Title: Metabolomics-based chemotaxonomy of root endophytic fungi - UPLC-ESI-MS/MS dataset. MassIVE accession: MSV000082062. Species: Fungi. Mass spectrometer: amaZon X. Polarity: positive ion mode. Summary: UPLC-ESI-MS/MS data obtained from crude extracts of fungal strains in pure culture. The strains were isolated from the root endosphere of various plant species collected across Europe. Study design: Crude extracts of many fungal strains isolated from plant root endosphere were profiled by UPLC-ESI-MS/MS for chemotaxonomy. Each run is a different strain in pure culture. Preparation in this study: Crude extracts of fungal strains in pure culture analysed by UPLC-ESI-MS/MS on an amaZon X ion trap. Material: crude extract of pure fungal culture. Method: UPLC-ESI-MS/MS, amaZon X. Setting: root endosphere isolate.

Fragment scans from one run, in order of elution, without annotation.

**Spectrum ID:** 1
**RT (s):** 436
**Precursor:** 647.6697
* 603.2754 -> 100
* 629.2732 -> 74
* 604.2518 -> 31
* 557.2885 -> 27
* 630.2446 -> 22
* 585.2437 -> 21
* 601.3263 -> 16
* 631.3184 -> 15
* 619.2749 -> 13
* 611.2525 -> 10
* 575.2838 -> 10
* 558.2477 -> 9
* 500.3208 -> 8
* 612.2777 -> 7

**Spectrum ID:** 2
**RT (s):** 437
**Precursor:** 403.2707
* 385.2156 -> 100
* 367.2379 -> 65
* 383.2281 -> 55
* 384.2363 -> 39
* 349.1890 -> 30
* 355.2465 -> 28
* 365.2281 -> 27
* 373.2135 -> 14
* 386.2001 -> 13
* 241.1050 -> 12
* 339.2588 -> 11
* 275.1461 -> 11
* 337.2062 -> 11
* 327.1860 -> 11

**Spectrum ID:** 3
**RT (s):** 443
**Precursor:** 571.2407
* 553.0090 -> 100
* 534.9860 -> 69
* 539.0112 -> 36
* 553.9969 -> 28
* 535.9952 -> 23
* 540.0009 -> 22
* 554.9633 -> 8
* 537.0302 -> 7
* 540.9933 -> 7
* 511.0582 -> 3

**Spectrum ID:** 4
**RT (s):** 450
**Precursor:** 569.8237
* 509.2808 -> 100
* 510.2574 -> 31
* 353.1871 -> 12
* 511.1962 -> 5

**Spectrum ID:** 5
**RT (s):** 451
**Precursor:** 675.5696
* 631.3091 -> 100
* 657.3029 -> 73
* 632.3032 -> 39
* 585.3265 -> 23
* 658.3250 -> 23
* 613.3293 -> 18
* 629.3365 -> 15
* 647.3793 -> 12
* 630.3694 -> 10
* 586.2588 -> 9
* 603.3580 -> 8
* 659.3051 -> 7
* 639.3052 -> 7
* 534.3249 -> 6

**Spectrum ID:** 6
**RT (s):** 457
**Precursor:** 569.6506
* 509.2546 -> 100
* 510.2658 -> 28
* 353.1835 -> 13
* 511.2690 -> 7
* 354.1851 -> 4

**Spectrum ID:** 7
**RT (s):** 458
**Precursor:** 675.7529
* 631.3135 -> 100
* 657.3384 -> 77
* 632.3181 -> 36
* 585.3446 -> 27
* 658.3097 -> 25
* 613.3327 -> 17
* 629.3781 -> 16
* 586.3583 -> 12
* 647.3412 -> 11
* 603.3311 -> 8
* 639.3948 -> 8
* 633.2743 -> 7
* 659.2847 -> 7
* 604.3512 -> 5

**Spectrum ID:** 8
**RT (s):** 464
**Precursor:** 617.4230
* 322.1259 -> 100
* 421.2233 -> 80
* 393.2113 -> 35
* 323.1731 -> 18
* 209.0806 -> 16
* 181.0805 -> 14
* 422.1780 -> 14
* 294.1349 -> 11
* 586.9879 -> 10
* 296.1243 -> 9
* 409.2547 -> 8
* 210.1230 -> 7
* 408.9128 -> 6
* 572.9707 -> 4

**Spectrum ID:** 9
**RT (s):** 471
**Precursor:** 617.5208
* 421.2281 -> 100
* 322.1325 -> 96
* 393.2379 -> 39
* 586.9526 -> 22
* 422.1954 -> 16
* 323.0828 -> 15
* 409.1662 -> 12
* 209.0278 -> 12
* 603.9551 -> 11
* 534.3555 -> 9
* 294.0598 -> 8
* 585.0695 -> 7
* 599.1331 -> 7
* 554.9893 -> 7

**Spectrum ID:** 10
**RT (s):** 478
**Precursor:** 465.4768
* 404.2982 -> 100
* 272.2184 -> 97
* 360.2781 -> 70
* 316.2833 -> 66
* 405.2569 -> 39
* 448.1884 -> 37
* 303.1176 -> 37
* 273.2408 -> 27
* 228.1731 -> 27
* 203.0736 -> 26
* 210.1866 -> 23
* 446.0768 -> 22
* 449.2283 -> 20
* 254.2323 -> 19

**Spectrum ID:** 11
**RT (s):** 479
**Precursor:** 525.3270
* 496.9599 -> 100
* 484.9310 -> 59
* 485.9430 -> 34
* 507.2268 -> 27
* 497.9281 -> 24
* 478.9498 -> 23
* 462.3210 -> 18
* 440.9756 -> 16
* 412.9319 -> 16
* 508.1662 -> 15
* 330.1808 -> 13
* 350.1529 -> 12
* 418.3046 -> 11
* 419.3398 -> 11

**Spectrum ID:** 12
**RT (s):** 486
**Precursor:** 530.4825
* 466.2053 -> 100
* 292.0722 -> 93
* 512.1831 -> 86
* 467.2344 -> 35
* 513.1540 -> 31
* 293.0363 -> 26
* 277.0514 -> 21
* 321.0070 -> 16
* 495.2505 -> 13
* 242.0561 -> 12
* 512.8134 -> 8
* 244.0339 -> 8
* 511.7127 -> 8
* 278.0070 -> 6

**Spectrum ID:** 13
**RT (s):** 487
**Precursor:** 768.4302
* 530.2101 -> 100
* 531.1802 -> 42
* 528.2535 -> 13
* 512.1842 -> 11
* 466.1813 -> 10
* 513.2589 -> 5
* 277.0359 -> 5
* 292.0462 -> 4
* 242.0713 -> 3
* 529.2339 -> 3
* 529.6862 -> 3

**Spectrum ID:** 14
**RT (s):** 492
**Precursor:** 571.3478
* 555.9878 -> 100
* 556.9817 -> 26
* 511.0147 -> 24
* 539.0048 -> 19
* 512.0261 -> 8
* 539.9523 -> 6
* 540.9722 -> 6
* 557.9815 -> 5

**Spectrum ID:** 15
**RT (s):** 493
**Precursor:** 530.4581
* 466.2684 -> 100
* 511.2043 -> 57
* 292.0259 -> 57
* 513.1928 -> 56
* 512.2305 -> 45
* 469.2623 -> 42
* 244.0253 -> 32
* 446.6780 -> 30
* 406.7105 -> 28
* 258.8658 -> 26
* 290.0139 -> 25
* 514.0210 -> 24
* 277.0551 -> 24
* 264.0116 -> 23

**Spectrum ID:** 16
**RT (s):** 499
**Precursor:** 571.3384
* 555.9746 -> 100
* 553.0067 -> 67
* 556.9518 -> 37
* 511.0514 -> 28
* 553.9913 -> 19
* 538.9907 -> 19
* 525.0127 -> 17
* 555.0081 -> 16
* 512.0327 -> 13
* 540.0187 -> 11
* 522.0109 -> 11
* 540.9922 -> 9
* 521.0063 -> 8
* 522.9901 -> 8

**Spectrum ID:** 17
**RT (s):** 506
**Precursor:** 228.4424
* 210.2719 -> 100
* 170.2089 -> 77
* 171.3651 -> 50
* 199.0843 -> 20
* 135.1142 -> 17

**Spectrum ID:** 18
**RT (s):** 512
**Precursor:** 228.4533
* 185.1015 -> 100
* 209.0350 -> 66
* 215.1466 -> 60
* 182.1155 -> 54
* 199.1780 -> 35
* 101.1377 -> 29
* 208.2095 -> 25
* 120.0536 -> 20
* 153.0535 -> 20
* 209.2540 -> 17
* 167.1773 -> 11
* 186.0491 -> 9
* 175.0796 -> 6

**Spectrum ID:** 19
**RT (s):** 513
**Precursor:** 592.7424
* 574.2793 -> 100
* 232.0938 -> 90
* 360.2126 -> 67
* 233.1271 -> 50
* 561.9089 -> 47
* 573.2784 -> 45
* 214.1091 -> 36
* 575.2484 -> 35
* 445.2258 -> 22
* 562.9576 -> 19
* 332.1945 -> 17
* 342.2137 -> 16
* 234.1766 -> 11
* 564.9716 -> 11

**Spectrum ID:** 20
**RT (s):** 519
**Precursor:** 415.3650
* 119.0900 -> 100
* 295.0510 -> 29
* 133.0644 -> 17
* 397.1724 -> 14
* 120.0841 -> 12
* 277.0563 -> 10
* 127.0559 -> 10
* 398.1983 -> 6
* 279.0838 -> 6
* 247.0601 -> 5
* 258.9122 -> 4
* 251.1068 -> 4
* 117.1195 -> 3

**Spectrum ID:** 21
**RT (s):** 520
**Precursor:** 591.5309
* 577.9185 -> 100
* 574.2762 -> 92
* 232.0928 -> 91
* 561.9458 -> 69
* 564.9503 -> 65
* 572.1243 -> 55
* 562.8972 -> 51
* 360.1949 -> 48
* 575.0176 -> 46
* 546.9612 -> 43
* 573.0464 -> 38
* 233.1479 -> 27
* 542.9648 -> 23
* 573.3720 -> 22

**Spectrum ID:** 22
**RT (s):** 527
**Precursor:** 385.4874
* 367.1965 -> 100
* 368.2213 -> 17
* 253.1415 -> 16
* 241.1017 -> 13
* 225.0775 -> 11
* 349.1836 -> 10
* 255.1152 -> 9
* 223.1501 -> 9
* 237.2094 -> 8
* 309.2335 -> 7
* 273.1300 -> 7
* 355.2748 -> 6
* 271.2056 -> 6
* 331.1792 -> 6

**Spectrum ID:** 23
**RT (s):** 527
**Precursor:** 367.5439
* 349.2168 -> 100
* 241.1532 -> 38
* 293.2189 -> 29
* 253.1100 -> 29
* 350.1919 -> 27
* 259.1298 -> 26
* 235.1059 -> 24
* 295.1586 -> 24
* 255.0861 -> 23
* 239.0139 -> 20
* 309.1751 -> 20
* 289.1133 -> 19
* 251.0359 -> 18
* 291.1376 -> 18

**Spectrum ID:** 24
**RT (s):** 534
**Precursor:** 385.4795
* 367.2203 -> 100
* 349.2070 -> 20
* 368.2400 -> 18
* 253.1282 -> 13
* 241.1588 -> 12
* 355.2333 -> 10
* 255.1454 -> 10
* 271.1524 -> 8
* 223.1397 -> 8
* 273.1663 -> 8
* 257.1290 -> 8
* 309.1689 -> 8
* 235.2136 -> 7
* 259.1785 -> 6

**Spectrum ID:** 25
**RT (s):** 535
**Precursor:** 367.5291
* 349.1880 -> 100
* 241.1409 -> 37
* 253.1354 -> 24
* 350.2533 -> 21
* 339.2249 -> 19
* 295.0764 -> 18
* 223.1020 -> 17
* 344.9283 -> 17
* 291.1313 -> 16
* 225.1861 -> 16
* 309.1553 -> 15
* 235.0881 -> 15
* 211.1116 -> 15
* 257.1668 -> 15

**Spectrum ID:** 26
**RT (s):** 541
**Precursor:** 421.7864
* 403.2215 -> 100
* 385.1660 -> 57
* 405.1754 -> 29
* 391.1730 -> 28
* 373.1889 -> 25
* 367.2333 -> 24
* 404.1648 -> 22
* 349.2151 -> 19
* 345.1812 -> 18
* 223.1154 -> 18
* 363.1340 -> 16
* 331.1871 -> 15
* 387.2086 -> 15
* 386.1369 -> 14

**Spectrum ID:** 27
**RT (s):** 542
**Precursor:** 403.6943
* 385.1741 -> 100
* 367.1890 -> 66
* 349.2047 -> 31
* 277.1030 -> 28
* 386.1331 -> 27
* 387.1383 -> 24
* 223.1375 -> 20
* 293.1647 -> 18
* 289.1254 -> 18
* 279.0570 -> 17
* 331.1859 -> 14
* 368.2048 -> 13
* 237.1307 -> 12
* 261.1915 -> 12

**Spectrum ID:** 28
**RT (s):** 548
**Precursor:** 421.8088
* 403.2173 -> 100
* 385.1531 -> 41
* 373.1784 -> 35
* 367.1909 -> 29
* 363.1485 -> 24
* 349.2145 -> 24
* 391.1715 -> 23
* 405.1732 -> 23
* 404.1933 -> 20
* 291.1328 -> 15
* 375.2213 -> 14
* 275.1010 -> 13
* 331.2083 -> 12
* 386.1779 -> 12

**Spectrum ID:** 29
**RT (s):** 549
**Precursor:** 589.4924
* 544.2584 -> 100
* 461.2755 -> 82
* 572.2554 -> 76
* 443.2446 -> 53
* 545.3003 -> 30
* 573.2596 -> 24
* 462.2955 -> 21
* 442.2882 -> 18
* 330.2042 -> 14
* 444.1871 -> 11
* 421.2579 -> 10
* 404.1567 -> 10
* 357.1899 -> 9
* 325.1147 -> 8

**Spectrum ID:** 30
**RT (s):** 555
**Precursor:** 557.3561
* 539.0272 -> 100
* 526.0508 -> 38
* 525.0170 -> 37
* 539.9979 -> 35
* 527.0382 -> 11
* 513.0698 -> 7
* 541.0328 -> 6

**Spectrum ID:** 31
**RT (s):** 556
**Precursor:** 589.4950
* 572.2693 -> 100
* 544.3113 -> 84
* 489.3039 -> 70
* 461.2428 -> 47
* 570.9501 -> 46
* 571.9003 -> 45
* 556.9497 -> 44
* 558.0190 -> 44
* 571.3024 -> 40
* 530.9960 -> 35
* 570.0919 -> 34
* 443.2495 -> 33
* 570.3152 -> 30
* 572.9393 -> 27

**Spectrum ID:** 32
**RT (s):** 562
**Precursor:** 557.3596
* 539.0186 -> 100
* 526.0178 -> 42
* 525.0522 -> 41
* 539.9965 -> 34
* 527.0297 -> 9
* 540.9827 -> 8
* 513.0730 -> 5

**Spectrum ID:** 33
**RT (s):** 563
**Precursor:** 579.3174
* 548.0047 -> 100
* 548.9871 -> 50
* 531.0197 -> 12
* 549.9742 -> 10
* 560.9709 -> 7
* 547.0217 -> 6
* 480.2719 -> 5
* 532.0162 -> 5
* 561.9666 -> 3

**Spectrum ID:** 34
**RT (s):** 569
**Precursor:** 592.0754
* 479.1684 -> 100
* 465.1794 -> 40
* 280.0618 -> 33
* 294.0807 -> 19
* 480.1947 -> 16
* 561.9459 -> 13
* 342.2029 -> 9
* 466.2309 -> 9
* 407.2302 -> 7
* 281.0097 -> 6
* 562.9315 -> 6
* 419.1989 -> 6
* 232.0954 -> 5
* 312.1102 -> 5

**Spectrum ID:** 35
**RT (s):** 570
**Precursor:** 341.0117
* 155.1261 -> 100
* 186.1953 -> 51
* 156.1678 -> 10
* 321.1959 -> 4
* 187.2369 -> 3

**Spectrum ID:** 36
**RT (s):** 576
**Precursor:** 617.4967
* 600.2801 -> 100
* 261.2035 -> 54
* 599.3508 -> 45
* 232.0961 -> 26
* 601.2710 -> 23
* 386.2970 -> 22
* 471.2391 -> 21
* 317.2066 -> 19
* 335.1905 -> 15
* 453.2952 -> 12
* 214.0823 -> 11
* 387.2076 -> 8
* 602.2981 -> 8
* 299.2874 -> 7

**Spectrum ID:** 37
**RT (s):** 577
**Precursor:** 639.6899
* 622.2867 -> 100
* 594.2734 -> 93
* 511.2539 -> 77
* 596.2534 -> 60
* 493.3130 -> 52
* 513.2891 -> 49
* 624.2866 -> 43
* 512.2811 -> 39
* 623.2336 -> 29
* 595.2756 -> 28
* 405.1484 -> 22
* 494.2462 -> 22
* 495.2483 -> 20
* 304.0460 -> 9

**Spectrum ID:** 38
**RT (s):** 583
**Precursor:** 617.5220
* 601.2194 -> 100
* 318.2195 -> 34
* 529.1204 -> 32
* 319.2383 -> 31
* 600.2552 -> 28
* 401.1868 -> 27
* 499.3487 -> 16
* 599.2958 -> 15
* 471.3068 -> 13
* 320.2424 -> 13
* 261.2216 -> 11
* 530.1012 -> 10
* 602.1233 -> 10
* 598.2094 -> 9

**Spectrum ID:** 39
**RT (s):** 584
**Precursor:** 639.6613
* 596.3533 -> 100
* 622.2645 -> 94
* 511.3026 -> 92
* 513.2953 -> 77
* 594.3047 -> 64
* 595.2863 -> 64
* 623.2484 -> 59
* 624.2188 -> 50
* 621.3183 -> 50
* 493.3368 -> 49
* 327.1624 -> 43
* 620.1740 -> 35
* 512.2943 -> 29
* 621.0145 -> 27

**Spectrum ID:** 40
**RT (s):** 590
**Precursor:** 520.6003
* 502.2846 -> 100
* 184.0609 -> 34
* 503.2882 -> 30
* 504.2815 -> 5

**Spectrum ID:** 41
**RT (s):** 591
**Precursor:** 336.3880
* 220.1167 -> 100
* 318.2517 -> 73
* 194.0605 -> 42
* 319.2301 -> 29
* 165.0816 -> 27
* 182.0668 -> 15
* 206.0976 -> 12
* 291.1240 -> 12
* 195.0685 -> 10
* 221.1389 -> 9
* 163.9290 -> 8
* 180.1320 -> 8
* 289.8665 -> 7
* 248.1344 -> 6

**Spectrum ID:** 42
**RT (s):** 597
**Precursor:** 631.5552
* 614.2965 -> 100
* 318.1766 -> 55
* 613.3168 -> 45
* 275.1955 -> 42
* 615.3070 -> 29
* 232.1065 -> 27
* 400.2325 -> 22
* 485.2850 -> 18
* 331.2740 -> 13
* 467.2812 -> 13
* 283.0245 -> 10
* 349.2480 -> 10
* 214.0384 -> 10
* 596.2033 -> 10

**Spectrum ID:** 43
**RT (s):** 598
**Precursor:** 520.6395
* 502.3033 -> 100
* 503.2732 -> 50
* 184.0220 -> 34
* 448.3365 -> 18
* 504.3102 -> 15
* 318.2189 -> 7
* 336.2030 -> 7
* 501.0976 -> 6
* 348.0791 -> 6
* 332.2452 -> 6
* 220.0863 -> 5
* 377.1699 -> 4
* 474.0681 -> 4
* 319.2191 -> 4

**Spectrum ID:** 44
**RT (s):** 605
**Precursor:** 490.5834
* 472.2711 -> 100
* 454.2603 -> 78
* 455.2508 -> 26
* 473.2538 -> 25
* 436.2500 -> 17
* 456.2877 -> 5
* 437.3206 -> 4
* 292.0416 -> 4
* 274.0377 -> 4

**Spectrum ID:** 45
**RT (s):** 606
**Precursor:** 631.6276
* 318.2107 -> 100
* 614.2960 -> 49
* 319.2086 -> 29
* 613.2486 -> 20
* 232.0987 -> 20
* 612.3350 -> 17
* 275.2322 -> 15
* 615.3477 -> 15
* 400.2880 -> 11
* 595.2482 -> 10
* 585.2619 -> 9
* 335.1495 -> 9
* 467.3237 -> 8
* 336.2639 -> 8

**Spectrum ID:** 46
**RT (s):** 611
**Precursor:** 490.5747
* 472.2512 -> 100
* 454.2560 -> 68
* 455.2641 -> 32
* 473.2460 -> 29
* 436.2508 -> 21
* 456.2990 -> 7
* 292.0447 -> 6
* 437.2671 -> 5
* 256.0378 -> 5
* 474.1746 -> 4
* 316.1036 -> 3

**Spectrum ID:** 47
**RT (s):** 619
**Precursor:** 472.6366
* 454.2360 -> 100
* 455.2792 -> 36
* 440.2817 -> 15
* 316.1189 -> 13
* 456.3273 -> 10
* 441.3536 -> 6
* 438.2780 -> 5
* 291.0552 -> 5
* 317.0685 -> 3

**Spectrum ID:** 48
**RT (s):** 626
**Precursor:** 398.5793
* 380.3320 -> 100
* 338.3122 -> 88
* 381.2982 -> 30
* 339.2986 -> 23
* 296.2988 -> 12
* 341.0103 -> 11
* 368.3753 -> 5
* 297.3004 -> 5
* 352.3416 -> 5
* 350.3209 -> 4
* 382.3979 -> 4
* 340.3551 -> 4

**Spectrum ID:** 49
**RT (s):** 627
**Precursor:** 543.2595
* 272.0182 -> 100
* 525.0825 -> 79
* 526.0972 -> 24
* 273.0662 -> 19
* 243.0224 -> 16
* 409.2381 -> 15
* 497.0490 -> 11
* 511.0198 -> 9
* 498.1147 -> 7
* 524.0461 -> 7
* 527.0410 -> 7
* 524.4287 -> 6
* 485.2222 -> 6
* 270.9751 -> 6

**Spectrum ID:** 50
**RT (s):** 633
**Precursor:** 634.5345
* 521.2463 -> 100
* 336.1610 -> 84
* 549.2557 -> 63
* 421.2102 -> 40
* 308.1867 -> 31
* 522.2273 -> 21
* 449.2285 -> 19
* 337.1795 -> 19
* 550.2217 -> 14
* 218.0958 -> 9
* 422.2074 -> 8
* 309.1192 -> 6
* 354.1844 -> 6
* 326.1487 -> 4

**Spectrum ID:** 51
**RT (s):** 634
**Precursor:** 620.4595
* 370.2518 -> 100
* 388.2525 -> 39
* 612.2927 -> 26
* 371.2677 -> 26
* 232.1119 -> 25
* 601.3195 -> 24
* 473.2616 -> 22
* 602.2621 -> 15
* 613.2985 -> 9
* 474.3071 -> 9
* 389.2424 -> 8
* 507.1817 -> 8
* 214.0727 -> 7
* 233.1666 -> 5

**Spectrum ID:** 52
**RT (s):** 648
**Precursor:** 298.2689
* 279.1727 -> 100
* 167.1150 -> 61
* 243.1774 -> 59
* 128.1006 -> 54
* 147.0843 -> 43
* 148.9927 -> 42
* 263.1483 -> 39
* 197.9905 -> 37
* 296.2408 -> 33
* 251.0882 -> 27
* 164.9285 -> 24
* 254.0530 -> 23
* 138.8697 -> 21
* 253.1458 -> 21

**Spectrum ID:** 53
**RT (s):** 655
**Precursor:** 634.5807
* 521.2172 -> 100
* 384.2758 -> 45
* 626.2758 -> 37
* 522.2518 -> 29
* 308.0872 -> 28
* 336.1205 -> 25
* 617.2849 -> 21
* 421.2153 -> 18
* 385.2672 -> 17
* 402.3504 -> 17
* 627.2429 -> 15
* 449.2356 -> 13
* 507.1837 -> 12
* 616.2990 -> 11

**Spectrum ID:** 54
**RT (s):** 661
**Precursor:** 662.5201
* 549.2240 -> 100
* 336.1316 -> 90
* 449.2187 -> 35
* 550.2005 -> 23
* 337.1304 -> 16
* 218.1187 -> 14
* 450.2211 -> 8
* 354.2170 -> 4
* 551.1881 -> 4
* 236.0758 -> 4
* 338.1790 -> 3

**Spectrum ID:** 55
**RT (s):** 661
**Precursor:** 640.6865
* 196.0956 -> 100
* 214.0964 -> 48
* 527.2028 -> 43
* 427.2345 -> 23
* 612.2860 -> 15
* 528.1948 -> 11
* 215.0839 -> 9
* 197.1718 -> 8
* 428.2143 -> 6
* 445.1272 -> 4
* 186.1401 -> 4
* 314.0243 -> 4

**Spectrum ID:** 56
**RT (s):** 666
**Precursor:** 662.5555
* 549.2617 -> 100
* 336.1513 -> 85
* 449.2239 -> 31
* 550.2372 -> 24
* 218.0794 -> 15
* 337.1175 -> 11
* 354.2248 -> 9
* 450.2411 -> 7
* 219.1180 -> 4
* 338.1862 -> 3
* 551.2374 -> 3

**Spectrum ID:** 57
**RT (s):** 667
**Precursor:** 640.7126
* 196.0988 -> 100
* 214.1028 -> 47
* 527.2478 -> 37
* 427.1667 -> 20
* 528.2107 -> 17
* 612.3126 -> 16
* 197.1157 -> 14
* 186.0737 -> 11
* 613.2647 -> 6
* 445.2307 -> 4
* 215.1016 -> 4

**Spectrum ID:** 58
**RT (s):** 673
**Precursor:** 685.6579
* 640.2997 -> 100
* 641.2750 -> 30
* 196.1209 -> 11
* 642.2663 -> 5
* 214.1181 -> 5
* 527.2573 -> 4
* 427.2476 -> 4

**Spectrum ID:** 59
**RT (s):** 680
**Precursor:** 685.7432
* 640.3061 -> 100
* 641.2642 -> 29
* 196.1459 -> 12
* 527.2299 -> 4
* 427.2390 -> 3

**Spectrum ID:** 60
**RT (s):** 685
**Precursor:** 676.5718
* 563.2351 -> 100
* 336.1590 -> 94
* 549.2314 -> 46
* 350.1293 -> 45
* 564.2816 -> 28
* 463.2088 -> 25
* 337.1112 -> 19
* 218.1165 -> 15
* 449.2146 -> 13
* 354.1742 -> 9
* 351.1777 -> 8
* 368.1133 -> 6
* 550.1637 -> 6
* 232.1588 -> 6

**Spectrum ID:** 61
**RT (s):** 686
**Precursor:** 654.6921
* 210.1115 -> 100
* 196.1178 -> 76
* 541.2812 -> 42
* 214.1050 -> 42
* 527.2481 -> 29
* 441.2361 -> 23
* 228.1135 -> 20
* 626.3818 -> 16
* 427.3224 -> 10
* 542.3080 -> 10
* 186.0763 -> 7
* 528.2573 -> 7
* 197.0943 -> 6
* 200.1737 -> 5

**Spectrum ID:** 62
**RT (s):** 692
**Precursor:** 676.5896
* 336.1374 -> 100
* 563.2479 -> 91
* 350.1465 -> 57
* 549.2839 -> 40
* 463.2447 -> 32
* 337.1470 -> 28
* 564.2239 -> 25
* 449.2445 -> 16
* 351.1412 -> 14
* 218.0639 -> 12
* 550.2791 -> 12
* 354.1461 -> 9
* 236.1314 -> 5
* 338.1421 -> 4

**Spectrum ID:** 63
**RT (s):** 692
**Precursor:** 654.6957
* 210.1040 -> 100
* 196.1069 -> 100
* 214.0829 -> 58
* 441.2681 -> 43
* 527.2579 -> 42
* 541.2393 -> 38
* 228.0712 -> 37
* 626.3649 -> 25
* 427.2530 -> 22
* 542.2841 -> 18
* 197.0707 -> 17
* 627.2674 -> 14
* 528.2246 -> 8
* 186.0963 -> 8

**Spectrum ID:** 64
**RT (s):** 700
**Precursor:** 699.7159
* 654.3349 -> 100
* 655.2586 -> 36
* 210.1242 -> 10
* 196.0842 -> 6
* 214.1044 -> 5
* 541.2883 -> 4
* 656.3450 -> 4
* 441.2826 -> 4

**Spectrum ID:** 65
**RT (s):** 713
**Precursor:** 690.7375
* 350.1848 -> 100
* 563.2616 -> 89
* 577.2697 -> 58
* 336.1301 -> 52
* 463.2632 -> 31
* 564.2700 -> 24
* 351.1713 -> 23
* 477.2840 -> 22
* 578.2743 -> 20
* 232.1345 -> 15
* 464.2726 -> 12
* 368.1908 -> 10
* 218.1126 -> 6
* 337.0819 -> 5

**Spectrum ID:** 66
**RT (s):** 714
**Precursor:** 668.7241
* 210.1122 -> 100
* 228.1193 -> 41
* 541.2664 -> 25
* 196.1172 -> 25
* 214.1076 -> 17
* 555.2494 -> 14
* 441.2859 -> 13
* 640.3209 -> 13
* 455.2787 -> 12
* 211.1182 -> 11
* 200.1805 -> 7
* 328.1113 -> 6
* 542.2842 -> 6
* 229.0842 -> 4

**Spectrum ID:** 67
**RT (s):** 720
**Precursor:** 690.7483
* 563.2676 -> 100
* 350.1774 -> 88
* 577.2593 -> 50
* 336.1615 -> 44
* 564.2662 -> 24
* 463.2570 -> 21
* 351.1693 -> 14
* 477.2320 -> 13
* 368.1438 -> 9
* 578.2285 -> 9
* 354.1469 -> 9
* 232.0565 -> 8
* 337.1753 -> 6
* 464.2054 -> 5

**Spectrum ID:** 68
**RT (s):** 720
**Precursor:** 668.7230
* 210.1366 -> 100
* 541.2664 -> 36
* 196.0977 -> 24
* 228.1159 -> 22
* 441.2347 -> 20
* 214.0793 -> 16
* 555.2656 -> 16
* 455.2882 -> 13
* 542.2561 -> 9
* 211.0994 -> 9
* 640.3328 -> 8
* 442.2137 -> 7
* 200.1051 -> 7
* 229.2094 -> 6

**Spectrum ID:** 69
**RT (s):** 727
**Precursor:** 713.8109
* 668.3324 -> 100
* 669.3032 -> 32
* 210.1343 -> 17
* 228.1069 -> 7
* 670.3499 -> 4
* 441.2262 -> 4

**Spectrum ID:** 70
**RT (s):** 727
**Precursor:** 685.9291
* 668.3685 -> 100
* 669.2944 -> 41
* 670.3966 -> 5

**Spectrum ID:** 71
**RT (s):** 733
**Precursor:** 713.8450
* 668.3410 -> 100
* 669.3101 -> 37
* 210.1503 -> 15
* 228.1008 -> 4
* 670.3383 -> 4
* 214.0644 -> 4
* 541.2264 -> 3
* 455.2354 -> 3

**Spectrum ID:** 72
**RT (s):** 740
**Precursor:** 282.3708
* 247.1870 -> 100
* 265.2419 -> 85
* 163.1708 -> 19
* 135.1234 -> 17
* 248.2129 -> 16
* 177.1346 -> 16
* 149.1245 -> 14
* 266.2288 -> 9
* 121.1367 -> 9
* 151.1366 -> 8
* 191.1529 -> 8
* 123.1290 -> 7
* 111.1510 -> 6
* 107.1210 -> 6

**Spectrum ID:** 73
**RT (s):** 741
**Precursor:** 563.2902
* 282.2520 -> 100
* 283.2687 -> 12
* 265.1751 -> 11
* 247.1988 -> 7

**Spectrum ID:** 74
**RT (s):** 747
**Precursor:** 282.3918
* 247.2022 -> 100
* 265.2052 -> 78
* 163.1191 -> 16
* 135.1355 -> 15
* 149.1082 -> 15
* 248.1762 -> 14
* 121.1079 -> 11
* 266.2401 -> 11
* 177.1522 -> 10
* 191.1656 -> 10
* 111.1288 -> 8
* 137.1162 -> 7
* 181.1746 -> 4
* 167.0929 -> 4

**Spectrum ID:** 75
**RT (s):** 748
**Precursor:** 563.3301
* 282.2215 -> 100
* 283.2761 -> 13
* 265.1933 -> 10
* 247.2422 -> 7

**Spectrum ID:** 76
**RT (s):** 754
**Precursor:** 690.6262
* 350.1775 -> 100
* 563.2728 -> 98
* 577.2628 -> 57
* 336.1620 -> 52
* 564.2881 -> 26
* 463.2555 -> 23
* 351.1600 -> 16
* 232.0641 -> 14
* 368.1356 -> 13
* 578.2780 -> 13
* 337.1459 -> 10
* 477.2693 -> 9
* 478.2160 -> 5
* 218.1306 -> 5

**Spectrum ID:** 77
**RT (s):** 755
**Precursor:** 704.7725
* 577.2482 -> 100
* 350.1705 -> 94
* 477.2629 -> 32
* 578.2576 -> 28
* 351.1769 -> 18
* 232.1178 -> 13
* 368.1936 -> 8
* 364.1878 -> 8
* 591.2328 -> 6
* 478.2649 -> 5
* 579.2054 -> 4
* 495.2320 -> 4
* 250.1127 -> 3

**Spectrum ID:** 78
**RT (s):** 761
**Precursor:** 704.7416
* 350.1809 -> 100
* 577.2653 -> 95
* 578.2462 -> 28
* 477.2235 -> 27
* 232.1254 -> 20
* 351.1542 -> 14
* 368.1772 -> 11
* 591.2865 -> 11
* 478.2445 -> 6
* 364.1440 -> 5
* 352.1931 -> 3
* 579.2562 -> 3
* 233.1275 -> 3
* 369.1694 -> 3

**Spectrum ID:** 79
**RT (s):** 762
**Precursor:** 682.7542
* 210.1090 -> 100
* 228.1178 -> 39
* 555.2888 -> 32
* 455.2560 -> 21
* 556.3222 -> 11
* 211.1490 -> 10
* 654.3423 -> 9
* 224.1348 -> 7
* 200.1163 -> 5
* 456.2633 -> 5
* 229.1588 -> 4
* 328.1355 -> 4

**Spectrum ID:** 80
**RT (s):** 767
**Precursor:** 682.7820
* 210.1245 -> 100
* 228.1155 -> 40
* 555.2695 -> 33
* 455.2339 -> 20
* 654.3453 -> 9
* 211.1188 -> 9
* 328.1019 -> 8
* 556.2653 -> 8
* 224.0922 -> 7
* 200.0733 -> 7
* 229.0943 -> 4
* 473.2784 -> 4
* 456.2250 -> 4

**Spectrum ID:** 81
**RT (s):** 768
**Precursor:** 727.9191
* 682.3775 -> 100
* 683.3359 -> 31
* 210.1469 -> 21
* 228.1334 -> 9
* 555.2686 -> 7
* 455.2717 -> 4
* 684.3859 -> 3

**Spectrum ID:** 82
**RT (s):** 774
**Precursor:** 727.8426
* 682.3636 -> 100
* 683.3394 -> 23
* 210.1577 -> 22
* 228.1094 -> 8
* 555.3685 -> 7
* 684.3796 -> 6
* 455.2170 -> 5

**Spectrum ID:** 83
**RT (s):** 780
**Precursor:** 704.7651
* 577.2786 -> 100
* 350.1607 -> 83
* 477.2375 -> 24
* 578.2492 -> 20
* 232.1084 -> 19
* 351.1577 -> 13
* 368.1375 -> 8
* 478.2341 -> 7
* 250.1174 -> 6
* 591.2399 -> 5
* 364.2211 -> 4
* 495.2896 -> 3
* 579.2007 -> 3
* 233.1252 -> 3

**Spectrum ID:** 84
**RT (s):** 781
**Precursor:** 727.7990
* 682.3730 -> 100
* 683.3439 -> 30
* 210.1526 -> 21
* 228.1475 -> 7
* 455.2783 -> 5
* 555.3054 -> 5
* 684.3479 -> 4
* 556.2825 -> 4

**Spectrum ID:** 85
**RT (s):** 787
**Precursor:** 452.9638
* 312.3766 -> 100
* 313.3841 -> 19
* 309.1270 -> 12
* 411.1858 -> 10
* 413.2226 -> 10
* 325.1371 -> 9
* 172.1877 -> 8
* 295.1020 -> 6
* 436.4159 -> 5
* 432.2666 -> 5
* 184.1953 -> 4
* 324.1619 -> 4
* 433.2819 -> 4
* 435.3983 -> 4

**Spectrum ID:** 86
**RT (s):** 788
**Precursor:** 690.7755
* 350.1549 -> 100
* 563.2629 -> 99
* 577.2847 -> 52
* 336.1518 -> 37
* 463.2379 -> 27
* 564.2456 -> 23
* 477.2386 -> 19
* 578.2791 -> 18
* 351.2237 -> 16
* 232.0613 -> 12
* 337.1855 -> 10
* 368.1592 -> 7
* 672.3785 -> 7
* 352.0636 -> 5

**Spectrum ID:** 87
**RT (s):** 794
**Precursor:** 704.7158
* 577.2898 -> 100
* 350.1418 -> 91
* 578.2585 -> 29
* 477.2580 -> 27
* 351.1444 -> 21
* 232.1107 -> 17
* 368.1734 -> 15
* 685.4701 -> 6
* 478.2190 -> 5
* 364.1665 -> 5
* 250.0938 -> 4
* 575.3931 -> 3
* 591.2593 -> 3
* 463.3496 -> 3

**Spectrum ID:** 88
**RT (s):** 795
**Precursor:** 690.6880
* 563.2701 -> 100
* 350.1558 -> 76
* 577.2548 -> 53
* 336.1333 -> 37
* 463.2235 -> 26
* 564.2864 -> 20
* 477.2886 -> 17
* 351.1625 -> 17
* 368.2035 -> 12
* 578.2130 -> 12
* 232.1036 -> 10
* 337.1070 -> 8
* 464.2305 -> 7
* 354.1814 -> 6

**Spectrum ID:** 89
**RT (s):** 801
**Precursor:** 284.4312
* 102.1327 -> 100
* 265.2287 -> 87
* 247.2162 -> 72
* 214.1768 -> 34
* 116.1328 -> 32
* 158.1125 -> 30
* 228.1882 -> 23
* 107.0619 -> 22
* 130.0595 -> 21
* 186.2282 -> 21
* 242.2343 -> 21
* 135.1035 -> 20
* 151.1604 -> 17
* 177.1914 -> 17

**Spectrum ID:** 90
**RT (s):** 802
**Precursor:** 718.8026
* 591.3053 -> 100
* 364.1734 -> 67
* 350.1848 -> 32
* 592.2846 -> 25
* 491.2578 -> 17
* 365.1435 -> 11
* 246.1073 -> 8
* 477.2435 -> 8
* 378.1822 -> 7
* 605.2672 -> 7
* 232.1484 -> 7
* 382.2143 -> 6
* 492.2903 -> 4
* 593.2712 -> 3

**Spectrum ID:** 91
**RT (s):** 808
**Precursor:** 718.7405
* 591.2927 -> 100
* 364.1783 -> 70
* 350.1744 -> 33
* 592.2460 -> 27
* 491.2728 -> 21
* 365.1856 -> 13
* 246.1214 -> 11
* 232.0898 -> 9
* 477.2179 -> 6
* 351.1764 -> 6
* 382.2263 -> 5
* 593.2802 -> 5
* 492.3216 -> 5
* 605.2968 -> 3
